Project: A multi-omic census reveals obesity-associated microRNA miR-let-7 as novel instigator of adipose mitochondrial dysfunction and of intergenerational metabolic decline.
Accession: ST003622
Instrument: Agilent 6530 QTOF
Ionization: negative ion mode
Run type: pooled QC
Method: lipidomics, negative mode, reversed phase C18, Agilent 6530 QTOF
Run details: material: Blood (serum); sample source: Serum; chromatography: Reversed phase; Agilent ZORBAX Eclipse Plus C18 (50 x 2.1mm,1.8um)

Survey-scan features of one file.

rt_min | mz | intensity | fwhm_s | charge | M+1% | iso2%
5.13 | 816.577 | 4.6e5 | 6 | 1 | 52 | 14
5.13 | 816.797 | 3.6e4 | 3 | - | - | -
5.13 | 742.538 | 7.8e3 | 6 | 1 | 46 | 14
5.15 | 786.508 | 3.5e3 | 6 | 1 | 52 | -
5.15 | 876.597 | 2.4e3 | 6 | 1 | 58 | 36
5.16 | 871.557 | 3.1e3 | 5 | - | - | -
5.16 | 870.572 | 5.3e3 | 6 | - | - | -
5.17 | 775.550 | 2.3e3 | 6 | - | - | -
5.17 | 790.543 | 3.3e3 | 4 | 1 | 53 | -
5.18 | 864.576 | 1.9e5 | 6 | - | - | -
5.18 | 1622.136 | 4.2e3 | 7 | 1 | 106 | 57
5.18 | 1598.134 | 3.8e3 | 5 | 1 | 101 | 56
5.19 | 894.564 | 3.9e3 | 8 | 1 | 56 | -
5.19 | 871.580 | 2.6e3 | 4 | - | - | -
5.19 | 865.579 | 9.6e4 | 7 | - | - | -
5.19 | 947.582 | 3.0e3 | 9 | - | - | -
5.19 | 1646.134 | 2.7e3 | 5 | 1 | 105 | 64
5.20 | 766.538 | 5.3e3 | 7 | 1 | 54 | -
5.20 | 840.576 | 2.9e5 | 6 | 1 | 54 | -
5.20 | 826.559 | 2.4e3 | 6 | 1 | 60 | -
5.21 | 946.578 | 5.4e3 | 8 | - | - | -
5.21 | 804.572 | 2.3e3 | 9 | - | - | -
5.23 | 922.578 | 1.0e4 | 8 | 1 | 55 | -
5.23 | 339.326 | 2.7e3 | 10 | 1 | 27 | -
5.24 | 789.611 | 2.8e3 | 7 | - | - | -
5.24 | 790.540 | 2.4e3 | 4 | - | - | -
5.27 | 119.125 | 2.8e3 | 62 | - | - | -
5.28 | 913.580 | 3.4e3 | 6 | - | - | -
5.28 | 201.037 | 3.6e3 | 3 | - | - | -
5.29 | 845.595 | 2.5e3 | 2 | - | - | -
5.31 | 842.589 | 7.8e4 | 17 | - | - | -
5.31 | 714.507 | 1.8e4 | 5 | 1 | 42 | -
5.31 | 365.342 | 3.9e3 | 6 | 1 | 29 | -
5.32 | 796.512 | 3.0e3 | 5 | 1 | 48 | -
5.33 | 716.514 | 2.6e3 | 6 | - | - | -
5.33 | 792.574 | 1.8e4 | 6 | 1 | 50 | -
5.35 | 890.591 | 1.9e4 | 6 | 1 | 55 | -
5.35 | 765.517 | 2.6e3 | 6 | - | - | -
5.35 | 794.580 | 2.6e3 | 7 | - | - | -
5.35 | 552.498 | 2.3e3 | 9 | - | - | -
